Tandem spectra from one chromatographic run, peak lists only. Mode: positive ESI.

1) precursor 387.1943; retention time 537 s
331.131/100 175.016/43 275.068/18 105.070/18
231.078/16 387.192/4 101.060/4 227.047/4

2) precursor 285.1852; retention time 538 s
267.191/100 229.180/21 257.161/17 243.177/14
225.127/14 239.159/10 163.070/10 227.140/9
249.195/7 241.184/5 169.132/5 268.197/4
197.198/4 213.122/4 212.244/4 211.161/4
135.144/3 215.163/3 185.193/3 183.161/3
253.168/3 187.184/2 201.199/2 147.145/2
123.152/2 179.181/2 149.168/2 109.102/2

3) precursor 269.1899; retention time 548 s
251.195/100 233.223/39 227.147/24 213.149/15
109.126/12 123.138/11 241.155/10 127.101/8
223.212/7 137.118/7 225.246/7 209.196/7
195.229/7 211.135/6 163.208/5 191.196/5
185.119/4 151.174/3 205.176/3 197.112/3
177.132/3 237.247/3 155.148/2 193.181/2
207.220/2 161.197/2 165.168/2 171.070/2

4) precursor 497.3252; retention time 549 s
410.189/100 479.400/93 480.435/32 439.426/26
488.859/19 467.293/18 437.405/18 478.411/14
423.401/11 283.230/11 451.354/9 395.435/8
365.325/8 469.463/7 461.525/7 440.330/7
462.458/6 349.310/6 465.392/6 441.480/6
270.172/6 367.262/6 265.322/6 307.349/6
227.222/5 384.733/5 295.198/5 452.313/5

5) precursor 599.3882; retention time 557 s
298.163/100 385.242/63 216.089/63 467.370/52
184.138/37 499.325/37 416.262/28 581.393/27
302.245/24 582.474/15 541.490/8 567.444/7
554.367/7 459.319/6 590.228/5 166.202/5
539.447/4 553.391/4 569.680/4 159.155/4
483.333/4 424.423/3 436.855/3 309.201/3
543.497/3 202.216/3 512.299/3 469.330/3

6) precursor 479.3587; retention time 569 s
392.254/100 308.197/63 423.133/63 374.244/43
193.063/40 163.052/27 179.047/19 161.036/13
367.071/7 102.128/7 447.168/5 273.030/4
103.130/4 179.106/3 170.989/3 366.255/3
372.220/3 242.111/3 209.866/3 414.185/3
446.025/3 91.040/3 95.966/3

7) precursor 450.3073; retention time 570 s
392.290/100 432.349/15 433.387/7 450.311/7
431.397/5 405.340/3 415.300/3 390.448/2
394.207/2

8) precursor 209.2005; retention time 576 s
191.103/100 149.065/62 167.019/36 121.091/19
153.172/14 163.168/13 139.136/6 135.129/5
109.117/5 123.088/5 173.073/3 83.067/2

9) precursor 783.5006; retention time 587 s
392.250/100 374.223/14 765.527/13 391.212/10
766.620/8 308.213/7 723.485/3 753.095/2
754.119/2 748.551/2 747.589/2

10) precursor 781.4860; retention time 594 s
390.258/100 763.664/28 764.618/15 721.540/11
392.341/11 751.293/11 773.060/10 219.186/9
735.690/9 736.574/8 277.279/6 707.447/6
716.903/5 732.413/5 389.411/5 747.489/4
541.371/4 723.559/4 729.429/4 745.489/4
746.685/4 595.740/4 669.608/4 661.441/3
305.887/3 372.166/3 751.979/3 694.562/3

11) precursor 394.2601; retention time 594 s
310.203/100 376.250/66 394.262/59 309.201/47
308.198/16 282.203/6 239.197/5 281.195/4
374.243/3

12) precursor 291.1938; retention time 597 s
273.258/100 151.118/27 221.187/23 235.148/16
169.163/15 245.232/11 255.228/11 149.181/6
231.291/6 207.192/5 272.342/5 165.146/5
191.243/4 233.193/4 179.090/4 209.186/4
274.162/3 109.132/3 249.298/3 217.175/3
205.162/2 247.292/2 263.266/2 175.123/2
153.156/2

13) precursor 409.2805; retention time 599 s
392.373/100 391.285/91 363.329/14 349.277/13
373.327/10 335.331/8 287.156/8 351.163/6
321.263/6 377.183/6 195.208/5 293.272/5
364.388/5 365.437/4 339.310/4 295.178/4
210.184/4 255.119/4 185.159/3 381.021/3
279.125/3 336.335/3 138.095/3 153.130/3
337.100/3 193.238/3 139.110/2 374.109/2

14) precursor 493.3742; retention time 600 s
392.327/100 493.376/23 475.409/22 476.339/18
435.424/5 484.551/5 457.372/3 448.385/3
474.532/3 391.335/3 375.218/2 447.395/2
393.336/2 432.921/2

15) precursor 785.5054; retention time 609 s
227.201/100 139.073/15 133.086/14 754.330/4
333.700/3 154.938/3 303.279/3 398.199/3
138.107/3 201.053/3 90.057/3

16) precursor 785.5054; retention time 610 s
768.646/100 393.232/71 755.250/52 394.268/51
725.439/46 392.254/45 777.002/32 227.219/32
767.620/24 756.136/13 777.619/10 375.264/8
374.311/8 732.922/6 745.871/5 746.903/5
702.079/4 308.184/4 376.294/4 749.616/4
610.991/4 655.403/3 753.625/3 769.711/3
724.008/3 750.642/3 679.509/3 683.603/3

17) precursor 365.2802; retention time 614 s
347.258/100 249.236/20 307.241/15 319.330/13
333.247/10 329.257/10 305.212/8 233.141/7
348.378/7 221.174/6 309.256/4 243.213/4
295.217/4 291.306/4 251.173/4 123.093/4
335.405/3 153.190/3 337.397/3 149.070/3
323.294/3 263.231/3 277.287/2 165.138/2
289.346/2 321.346/2 223.209/2 320.228/2

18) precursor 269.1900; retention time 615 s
251.174/100 233.206/48 227.175/21 109.102/17
213.135/17 127.085/15 123.087/14 225.234/14
241.172/13 185.148/13 137.098/10 211.179/9
209.204/9 223.222/9 191.143/9 163.185/7
177.183/6 149.173/6 195.139/5 151.132/5
205.257/4 155.136/4 161.155/4 199.116/4
95.115/4 207.186/4 181.111/4 173.169/3

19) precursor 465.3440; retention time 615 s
392.255/100 308.197/31 374.244/20 249.233/7
149.060/5 123.080/5 209.201/5 353.258/4
447.360/4 429.342/4 227.202/4 405.257/4
140.144/3 233.152/3 109.101/3 169.134/3
123.117/3 177.128/2 193.085/2 96.081/2
434.478/2

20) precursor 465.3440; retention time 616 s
392.225/100 447.341/27 448.228/11 465.340/7
408.830/7 405.314/5 407.279/4 429.284/4
446.388/3 349.351/3 249.242/3 353.385/3
227.252/2

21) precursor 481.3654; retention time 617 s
472.549/100 463.418/99 394.286/74 249.265/45
393.326/38 464.344/38 209.240/26 423.431/25
272.276/21 421.413/15 392.310/11 437.359/10
462.418/9 435.269/9 349.393/8 351.114/8
445.401/8 254.227/6 363.364/6 277.345/6
460.083/6 447.422/5 425.315/5 446.378/5
251.295/5 139.150/4 309.270/4 239.253/4

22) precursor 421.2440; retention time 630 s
376.260/100 291.194/53 375.252/23 235.119/5
236.127/4 337.188/4 281.245/4 253.131/3
140.143/3 185.129/2

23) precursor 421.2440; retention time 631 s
319.192/100 337.206/19 376.293/18 375.281/7
403.355/5 320.228/2

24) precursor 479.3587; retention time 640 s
392.259/100 461.402/34 367.274/13 462.301/10
419.347/9 421.313/7 347.271/5 460.487/5
265.259/5 361.360/4 405.277/4 252.230/4
366.318/3 228.055/3 363.213/3 443.513/3
249.211/3 227.187/3 447.463/3 433.368/3
377.403/3 123.137/2 420.407/2 423.244/2
270.178/2 434.350/2 435.299/2 449.396/2

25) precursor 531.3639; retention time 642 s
514.327/100 471.311/17 514.988/3 483.977/2

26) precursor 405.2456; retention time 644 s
303.182/100 375.252/54 170.142/23 291.195/9
321.193/8 169.134/6 265.228/4 219.136/2

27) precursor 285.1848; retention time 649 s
267.140/100 229.089/18 225.184/15 243.135/15
257.261/15 239.212/12 249.270/7 85.053/6
241.163/6 268.249/6 215.040/5 135.083/4
227.217/4 163.213/4 213.169/4 201.161/4
211.078/3 185.140/3 187.232/3 183.120/3
157.129/2 189.190/2 203.232/2 197.189/2
169.221/2 171.147/2 173.144/2

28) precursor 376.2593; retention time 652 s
358.206/100 293.268/82 292.175/42 302.227/31
359.320/27 291.188/26 274.180/24 306.244/16
275.181/12 318.342/12 259.193/10 319.227/9
332.321/8 209.185/7 341.343/7 316.350/6
260.304/6 331.314/6 264.039/6 334.384/5
122.840/5 320.243/5 99.076/4 294.143/3
348.323/3 241.185/3

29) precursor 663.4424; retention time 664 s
646.420/100 603.444/69 607.439/18 655.085/5
551.427/4

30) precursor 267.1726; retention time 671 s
98.984/100 267.174/56 225.128/21 155.047/15
211.110/6 209.190/5 109.101/4 249.222/4
123.117/3 95.085/2 225.221/2 191.180/2
231.211/2

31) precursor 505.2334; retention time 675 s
467.403/100 487.398/99 469.394/30 393.387/29
488.487/27 227.247/24 383.190/20 486.388/17
447.374/16 449.319/14 459.401/14 399.195/11
496.138/11 445.475/10 369.084/10 418.247/9
468.472/9 431.395/8 365.346/7 475.138/7
448.317/7 263.144/7 470.439/7 185.199/6
375.250/6 265.236/5 430.502/5 359.361/5

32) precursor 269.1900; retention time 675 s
251.215/100 233.224/62 213.136/23 227.132/19
127.117/17 185.170/14 241.236/12 225.230/12
137.151/9 209.233/9 223.209/8 191.188/8
177.212/7 149.180/5 211.162/5 193.226/5
95.108/4 199.094/4 155.191/4 161.210/4
147.121/3 165.132/3 143.150/3 181.137/3
197.241/3 195.114/3 187.220/3 159.171/3

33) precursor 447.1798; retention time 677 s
341.134/100 429.333/50 438.225/35 430.343/34
233.087/26 219.106/19 355.102/18 251.057/17
289.085/14 249.044/14 339.105/13 141.119/11
438.923/11 179.022/10 105.047/9 111.065/9
181.101/9 309.248/9 217.117/9 279.033/9
201.184/8 428.279/7 129.079/7 215.000/7
307.241/7 389.331/6 159.060/5 391.332/5

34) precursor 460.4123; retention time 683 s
460.413/100 140.144/23 348.287/22 321.277/11
347.292/5 209.151/2 235.167/1

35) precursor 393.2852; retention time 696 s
376.269/100 375.323/85 309.231/11 374.294/9
308.216/8 335.086/2 307.229/2 347.388/2

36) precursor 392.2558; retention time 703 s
308.187/100 307.185/72 374.244/29 306.182/25
290.184/3 364.255/3 309.172/3 204.820/2
112.145/2 108.081/2 142.028/2

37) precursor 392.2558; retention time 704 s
374.271/100 308.214/31 307.219/28 306.223/8
290.199/5 289.240/3 375.232/2

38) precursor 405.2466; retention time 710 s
303.207/100 375.231/82 170.158/16 265.269/11
387.334/11 348.981/7 169.177/5 375.947/2

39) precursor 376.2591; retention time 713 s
358.288/100 293.175/68 302.207/38 291.225/31
359.247/31 292.215/27 274.279/18 306.320/15
357.293/13 275.169/11 319.198/9 318.300/8
209.212/7 320.270/7 259.214/7 303.282/6
331.375/6 341.222/6 332.404/6 348.384/5
340.261/5 165.133/4 330.217/4 232.219/4
290.146/4 149.195/3 157.058/3 329.132/3

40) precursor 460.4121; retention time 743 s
348.320/100 321.316/28 443.332/19 140.114/11
442.379/8 347.400/8 404.237/4 227.195/3
349.328/2

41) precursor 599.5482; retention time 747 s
487.505/100 460.470/62 486.545/12 581.542/11
348.331/6 140.142/4 582.507/3 488.543/2

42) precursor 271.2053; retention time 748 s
253.205/100 215.153/58 165.098/39 243.213/31
147.134/20 209.110/16 133.069/15 229.209/15
177.120/14 89.095/13 161.119/13 227.220/12
213.232/10 191.174/9 183.126/9 163.145/8
211.117/8 197.205/8 187.171/7 121.143/7
145.078/7 225.184/7 201.230/5 235.258/5
173.198/5 159.136/4 109.113/4 199.235/3

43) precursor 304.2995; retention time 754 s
286.253/100 287.168/66 234.217/20 91.124/18
246.265/16 260.245/9 213.236/9 220.222/9
149.135/9 258.165/9 150.167/9 248.286/8
180.160/7 276.259/6 173.868/5 230.264/5
204.112/4 247.220/4 207.231/4 256.282/4
270.224/4 178.153/3 229.119/3 205.155/3
233.177/3 206.163/3 190.204/3 275.335/3

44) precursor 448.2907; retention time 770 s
390.236/100 439.736/14 430.346/13 431.319/6
403.081/4 308.300/3 342.214/3 141.112/2
429.472/2 413.398/2

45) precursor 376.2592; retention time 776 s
358.325/100 293.225/54 359.232/36 291.247/30
302.207/25 274.183/23 292.242/21 357.396/15
275.291/13 259.156/12 318.285/8 260.215/7
331.376/7 341.277/7 209.209/6 332.384/6
320.247/6 317.380/5 316.328/4 303.253/4
157.148/4 99.108/4 196.213/4 123.123/4
294.344/3 235.193/3 253.296/3 195.061/3

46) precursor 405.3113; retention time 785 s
303.182/100 170.141/79 405.306/72 375.252/57
169.134/20 291.194/12 321.192/9 155.118/4
219.124/3

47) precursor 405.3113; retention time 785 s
303.178/100 375.271/84 170.160/24 169.168/8
387.341/7 303.883/3 331.317/2

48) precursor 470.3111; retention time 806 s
402.127/100 384.116/50 401.123/25 236.100/25
235.097/24 149.023/21 227.200/12 383.113/12
218.089/10 133.086/9 217.087/9 150.028/8
199.076/7 315.180/7 200.079/5 386.136/4
304.163/4 165.091/3 177.111/3 284.204/3
149.061/3 368.122/3 434.165/3 121.064/2
327.717/2

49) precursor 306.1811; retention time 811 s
288.223/100 223.205/73 222.155/47 289.192/26
184.206/19 183.060/19 123.112/18 287.337/13
271.233/13 250.201/11 270.261/10 165.166/8
272.252/7 246.205/6 180.131/5 248.156/5
91.076/5 236.242/4 232.214/4 278.278/4
233.228/4 127.164/4 150.182/3 139.088/3
121.148/3

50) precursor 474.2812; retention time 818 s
457.285/100 456.499/14 170.046/10 288.083/8
428.333/6 429.375/4 123.099/3 362.321/3
125.126/2 361.322/2 455.420/2

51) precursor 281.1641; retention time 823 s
207.084/100 263.250/53 206.081/41 205.120/23
151.091/17 150.029/11 149.142/9 235.281/9
223.252/7 264.275/3 137.180/3 225.222/3
179.172/3 239.292/2 163.048/2

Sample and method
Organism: Homo sapiens
Mass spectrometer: LTQ Orbitrap Velos
Sample: time: 36 h; treatment: icMERS-CoV infection; material: primary human microvascular endothelial cells; extract: MPLEx chloroform phase (lipids); method: lipidomics, positive mode, HSS T3 column, LTQ Orbitrap Velos
Dataset: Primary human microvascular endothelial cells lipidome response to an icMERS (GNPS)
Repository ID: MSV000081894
